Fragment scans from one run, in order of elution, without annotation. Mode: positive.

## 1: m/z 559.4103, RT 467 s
strong (>30%): 559.412 423.164 235.128 352.895 355.025 109.029 513.067 340.301 260.815 447.307
medium (5-30%): 216.930 455.825 147.123 419.251 189.093 399.282 421.157 557.399 557.442 249.143 424.902 511.329 301.209 420.307 556.328 520.923 548.987 533.219

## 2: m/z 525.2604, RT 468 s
strong (>30%): 523.331 191.110 142.941 184.891 351.237 186.891 523.362 494.317 130.842 461.182 365.352 437.174 337.257 442.773 443.179 320.860 483.399
medium (5-30%): 330.308 412.219 485.371 417.302 88.910 284.186 523.447

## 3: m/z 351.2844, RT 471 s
strong (>30%): 351.286 349.267
medium (5-30%): 194.117 349.165 189.155 335.085 265.247 149.158 325.191 335.198 341.708 331.303 189.180 348.258 337.315
weak (<5%): 258.867 177.118 331.256

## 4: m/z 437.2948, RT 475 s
strong (>30%): 437.294
medium (5-30%): 355.437 149.060 326.226 400.209 323.245 361.308 265.140 415.242 249.221 435.285 327.222 390.258 369.181 435.332 301.212 353.306
weak (<5%): 421.287 378.958 416.773

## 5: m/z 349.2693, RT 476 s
strong (>30%): 349.271
medium (5-30%): 347.253 121.040 221.124 344.108 306.270 338.259 308.234 93.970 345.767
weak (<5%): 345.419 168.020 345.194 237.836

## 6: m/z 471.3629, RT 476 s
strong (>30%): 471.361
medium (5-30%): 150.849 401.217 351.889 311.274 189.117 401.277 317.673 417.724 433.329 467.714 467.469 94.980 455.349 311.243
weak (<5%): 332.017

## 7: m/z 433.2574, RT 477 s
strong (>30%): 353.301
medium (5-30%): 433.259 354.308 251.195 362.940 226.953 373.161 385.241 431.329 133.084 219.146 355.329 177.113 332.181 378.176 353.695 353.119 336.398
weak (<5%): 431.727 391.470

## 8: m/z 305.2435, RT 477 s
strong (>30%): 305.247
medium (5-30%): 245.222 303.136 120.120 116.946 265.247 225.857
weak (<5%): 153.001

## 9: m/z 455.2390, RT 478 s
strong (>30%): 455.242
medium (5-30%): 142.937 157.107 109.107 109.128 452.800 172.121 375.283 141.936 438.661 452.207 169.924
weak (<5%): 129.090 382.329 439.336 453.282 322.255 395.659 453.338 415.222 321.880 159.039 389.264 453.470 207.785 229.835 381.827 451.695

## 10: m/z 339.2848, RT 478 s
strong (>30%): 339.285
medium (5-30%): 321.306 337.114 185.010 226.106 258.855 130.010 325.306 337.183 261.262 234.091
weak (<5%): 198.779 247.249

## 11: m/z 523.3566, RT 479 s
strong (>30%): 523.360
medium (5-30%): 521.346 241.979 251.129 415.292 467.297 211.101 283.174 455.230 464.543 520.392 175.137 265.263 214.909 383.057 456.169 301.175 375.287 455.268 505.432 417.277 516.486
weak (<5%): 516.898 392.254 441.350 492.690 327.223 520.765

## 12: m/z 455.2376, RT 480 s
strong (>30%): 455.240 452.791 452.297
medium (5-30%): 159.112 393.082 109.099 327.234 166.969 381.314 435.092 137.138 452.343 280.314 453.309 343.241 440.188 334.190 136.056 207.189 450.039 453.169

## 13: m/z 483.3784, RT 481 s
strong (>30%): 483.381 481.362
medium (5-30%): 349.262 413.266 481.285 413.342 271.277 359.109 126.019 417.273 481.812 415.328 425.361 452.283 346.856 434.261 342.794 350.278 353.070 421.124 436.937 423.307 467.288 281.311 351.337
weak (<5%): 465.684 349.374 350.975

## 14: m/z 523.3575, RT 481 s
strong (>30%): 523.363 520.418
medium (5-30%): 327.222 253.047 521.358 365.272 441.354 375.271 455.244 505.369 507.380 454.186 387.271 441.387 521.145 508.430

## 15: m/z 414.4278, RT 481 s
strong (>30%): 414.434 396.420 349.273
medium (5-30%): 158.989 162.979 412.205 350.263 411.479 378.416 397.428 373.188 327.240 400.077 366.402 352.281 412.283 410.838
weak (<5%): 186.051

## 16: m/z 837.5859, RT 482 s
strong (>30%): 837.587
medium (5-30%): 297.147 835.470 690.744 289.898 482.349 203.072 566.878 473.148 327.226 373.226 653.458 824.560 513.355 328.234 349.187 549.425 436.512 444.306 491.307 771.484 820.191 834.440 317.088 765.928 798.877 329.198 333.240

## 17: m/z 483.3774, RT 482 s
strong (>30%): 483.378 481.363
medium (5-30%): 481.248 332.293 210.182 321.223 480.349 435.361 376.795 387.036 219.133 360.086 481.422 200.900 481.466 417.370 415.814 373.230 440.321 445.368 481.156 384.335 424.221 429.447 240.032 435.265 191.170 99.863

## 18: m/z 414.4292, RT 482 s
strong (>30%): 414.428
medium (5-30%): 180.794 396.425 91.053 397.355 351.303 349.277 152.949 112.953 365.192 412.222 347.189 399.066 349.180 373.222 324.359 397.408 411.487 366.394 275.166 251.848 205.248 386.253 351.117

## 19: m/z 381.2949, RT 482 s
strong (>30%): 381.296 315.228
medium (5-30%): 107.967 82.904 217.035 358.182 379.303 140.998 356.402 363.324 179.851 231.134 313.917 324.133
weak (<5%): 316.235 328.797 378.303 339.163 341.167 132.085 377.452 333.244 304.711 322.355 199.023

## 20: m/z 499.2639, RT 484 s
strong (>30%): 499.267
medium (5-30%): 226.951 142.938 497.361 362.927 475.160 395.290 174.945 439.324 339.178 466.825 165.084 382.329 403.908 275.107 495.282 382.268
weak (<5%): 355.269 440.318 305.247 496.323 399.294 396.297 409.306 415.892 469.709 354.298 260.851

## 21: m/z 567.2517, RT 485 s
strong (>30%): 499.269 226.952 498.889 501.256 349.284 266.831 350.271 497.363 466.329 142.941 439.145 445.301 500.278
medium (5-30%): 435.171 564.484 430.917 431.917 531.341 227.956 565.492 226.927 250.168 270.282 419.288 437.236 536.814 362.921 502.251

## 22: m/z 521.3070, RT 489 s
strong (>30%): 441.353 442.351
medium (5-30%): 521.310 483.347 315.227 508.430 509.332 451.272 488.827 451.182 452.213 409.306 253.253 311.296 443.364 184.883 251.798 441.303 441.441 375.368 395.212 395.240 518.346 398.364 519.375 445.112 453.296 409.093

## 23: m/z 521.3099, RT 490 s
strong (>30%): 441.355
medium (5-30%): 442.359 240.233 518.822 441.228 488.519 451.209 518.363 184.891 441.408 374.293 518.345 453.181 517.834 283.160 441.015 519.385 388.860 519.303 521.308 450.905 393.457 227.959 445.377
weak (<5%): 507.403 332.812 437.253 442.511

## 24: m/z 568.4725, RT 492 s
strong (>30%): 485.382 552.446 568.481 362.920 487.369 309.728
medium (5-30%): 486.372 346.727 101.118 448.790 520.869 487.414 294.956 464.388 499.904 182.891 498.898 554.448 566.880 565.338 522.146 239.142 303.292 427.244 430.913 559.841 158.964 227.188

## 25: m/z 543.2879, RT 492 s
strong (>30%): 543.294
medium (5-30%): 463.403 133.984 463.330 336.932 476.958 541.413 421.100 285.183 341.242 419.318 142.938 239.142 274.243 509.342 523.338 273.219 331.191 316.214 210.044 540.399 456.420 464.397 226.951 440.355 372.170 464.320 477.197

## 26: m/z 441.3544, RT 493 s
strong (>30%): 441.357
medium (5-30%): 407.396 157.087 174.834 414.898 329.245 376.753 439.290 329.726 438.882 439.169 136.849 333.222 371.161 303.906 301.092 437.906 310.944 357.218
weak (<5%): 412.922 427.494 267.758

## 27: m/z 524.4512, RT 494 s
strong (>30%): 432.910 247.218 252.880 295.126 247.243 320.856 409.246 151.114 444.487 483.023 522.573 442.374 507.427 445.326 286.128 443.367 481.322 508.424 522.605
medium (5-30%): 283.173

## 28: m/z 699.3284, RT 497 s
strong (>30%): 631.346 617.454 632.334 430.916
medium (5-30%): 226.953 158.964 620.480 362.928 498.900 697.567 320.881 655.062 494.759 512.368 654.405 477.231 551.388 618.468 378.916 420.895 511.398 282.293 620.376 655.608 633.324 634.342 513.419 585.409

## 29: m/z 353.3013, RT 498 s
strong (>30%): 353.299
medium (5-30%): 331.304 235.839 251.056 127.110 147.082 248.731 243.222 275.268 332.311 351.247 333.157 349.314 314.284 313.291 305.142 350.178 351.173
weak (<5%): 275.235 350.435

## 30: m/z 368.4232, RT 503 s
strong (>30%): 368.426
medium (5-30%): 233.227 360.661 174.918 232.978
weak (<5%): 146.828 362.902 236.744 302.793 366.143 174.818 363.406 135.138 135.161 296.238

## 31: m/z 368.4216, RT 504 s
strong (>30%): 368.422
medium (5-30%): 329.239 289.318 137.163 102.958 362.951 141.010 359.120 349.347 198.223 97.106
weak (<5%): 285.263 330.228 362.871 364.925 340.311 318.154

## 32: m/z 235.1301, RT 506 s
strong (>30%): 235.129
medium (5-30%): 191.255 233.142 185.478 171.432 193.118

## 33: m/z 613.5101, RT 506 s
strong (>30%): 329.242 330.245
medium (5-30%): 275.873 591.366 207.031 611.401 341.359 307.141 611.288 611.440 611.524 610.434 244.238 422.386 268.117 609.419 135.055 611.362 347.260 457.743 239.084 243.095 610.309 249.146 396.051 331.260 370.164 611.563

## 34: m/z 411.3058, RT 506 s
strong (>30%): 411.302 356.001 395.168
medium (5-30%): 338.054 349.269 345.216 409.322 221.858 302.153 250.177 147.111

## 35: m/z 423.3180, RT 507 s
strong (>30%): 423.321 226.956 166.874 270.197 216.926 405.305
medium (5-30%): 328.094 294.918 384.211 195.075 150.134 218.915 278.082 344.174 168.108 394.049 341.202 362.205 342.205 421.332 359.200 355.246 343.196 285.176 421.237

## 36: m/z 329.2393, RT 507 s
strong (>30%): 329.243
medium (5-30%): 133.027 230.113 158.959 188.166 100.934 304.284 174.143 188.188 286.189 286.277 268.264

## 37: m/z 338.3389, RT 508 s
strong (>30%): 338.338 298.315 296.136 258.810
medium (5-30%): 293.283 303.313 302.292 198.193 254.261 114.090 321.310 111.121 304.302 322.248 235.986

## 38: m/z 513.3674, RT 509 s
strong (>30%): 214.152 243.185 511.324 173.148 510.393 449.311 511.293 159.140 289.241 219.868 379.924 444.311 215.151 282.758 374.886 427.292 429.274 453.321 488.312 149.124 370.291 469.260 413.274 214.888 369.262 511.392 206.199 208.052

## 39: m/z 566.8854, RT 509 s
strong (>30%): 362.930 430.915 226.954 307.180 385.265 395.730 302.236 90.973 499.850 547.454 439.232 141.050 363.930 431.934
medium (5-30%): 294.940 564.364 433.155 498.903 471.717 527.307 498.285 564.597 550.480 237.082 501.386 485.366 529.306 491.246

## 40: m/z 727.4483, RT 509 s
strong (>30%): 727.452 226.951
medium (5-30%): 663.479 504.296 720.503 147.848 511.896 252.875 624.408 724.966 725.834 158.961 686.442 557.338 613.860 418.323 676.860 716.992 355.258 362.997 723.482 522.810 653.357 362.936 588.969 685.436 725.373 365.128

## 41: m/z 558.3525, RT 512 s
strong (>30%): 524.364 554.882 556.375 525.353 555.885 491.232
medium (5-30%): 525.870 524.868 531.937 542.506 556.699 420.875 369.200 555.391 532.837 423.168 529.214 505.329 528.853 543.401 362.925 462.443 228.124 492.241 407.938 467.989 556.455 260.205

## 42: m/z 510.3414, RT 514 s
strong (>30%): 510.345
medium (5-30%): 485.352 251.183 467.330 508.288 484.975 491.312 167.062 347.275 353.242 156.069 265.143 357.267 488.336 117.090 211.097 289.234 442.332 445.292 173.154 119.088 475.406 429.278 469.385

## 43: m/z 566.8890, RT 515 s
strong (>30%): 226.957 362.926 430.915 532.359 294.938 116.898 178.152
medium (5-30%): 456.853 530.767 532.855 225.110 503.107 363.936 158.964 360.854 295.106 226.989 556.548 498.369 412.683 457.351 431.921 257.243 272.294 493.975 499.907 229.259 442.914

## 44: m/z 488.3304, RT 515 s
strong (>30%): 488.332
medium (5-30%): 477.857 485.922 226.949 116.033 421.140 455.331 254.144 452.757 298.160 362.208 200.945 136.077 357.824 352.902 485.321 485.398 351.691 411.116 426.351 232.125 486.361 224.167
weak (<5%): 217.114 279.222 235.142 364.412

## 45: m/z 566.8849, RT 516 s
strong (>30%): 362.925 430.915 226.952 158.968 237.201
medium (5-30%): 497.339 362.975 431.926 292.949 435.133 90.983 363.942 156.945 523.420 527.284 294.939 565.359 231.089 475.972 254.242 564.437 432.319 267.811 363.020 295.941 118.971 427.034 532.356

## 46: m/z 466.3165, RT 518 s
strong (>30%): 466.315
medium (5-30%): 464.363 423.316 187.869 246.971 421.348 353.153 464.161 463.366 398.233 463.925 463.977 196.108
weak (<5%): 283.767

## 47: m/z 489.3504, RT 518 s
strong (>30%): 489.354 216.919 353.916 233.133 487.824 297.830 487.361 360.326 263.144 372.877 354.897 487.409 361.349
medium (5-30%): 486.348 487.329 172.116 226.948 302.174 227.272 352.906 295.934
weak (<5%): 354.055

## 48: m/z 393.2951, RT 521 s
strong (>30%): 393.297 149.024 145.105 187.860 150.022 147.121 391.216 247.249
medium (5-30%): 391.304 226.944 123.118 331.173 391.249 227.956 302.752 149.082
weak (<5%): 198.067

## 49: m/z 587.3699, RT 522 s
strong (>30%): 553.377 553.880
medium (5-30%): 554.383 249.155 554.894 555.362 243.166 543.498 584.354 553.520 555.920 561.853 585.409 553.159 560.995 583.970 584.302 453.168 541.389 585.549 236.157 333.154 449.882 451.162 572.037 457.977 584.880 232.765

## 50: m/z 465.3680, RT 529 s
strong (>30%): 465.372
medium (5-30%): 425.324 463.236 226.947 397.156 404.240 427.289 452.287 199.174 463.300 306.733 303.056 332.180 398.228 146.132 362.927 423.315 463.360 349.329 409.205 184.990 462.280 463.204
weak (<5%): 463.547 463.740 135.922 174.021 248.182

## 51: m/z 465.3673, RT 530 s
strong (>30%): 465.371 463.346 158.966 212.850 313.254 264.939 430.929 463.153 463.788 288.250
medium (5-30%): 303.770 448.393 362.925 395.950 233.090 463.231 367.840 226.950 462.280
weak (<5%): 307.242

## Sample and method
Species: Homo sapiens
Instrument: maXis
Preparation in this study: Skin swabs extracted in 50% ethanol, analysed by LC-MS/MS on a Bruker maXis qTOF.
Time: day 2
Material: facial skin swab
Dataset: 3D molecular analysis of skin surface Time Course -man-Face. MS/MS Data
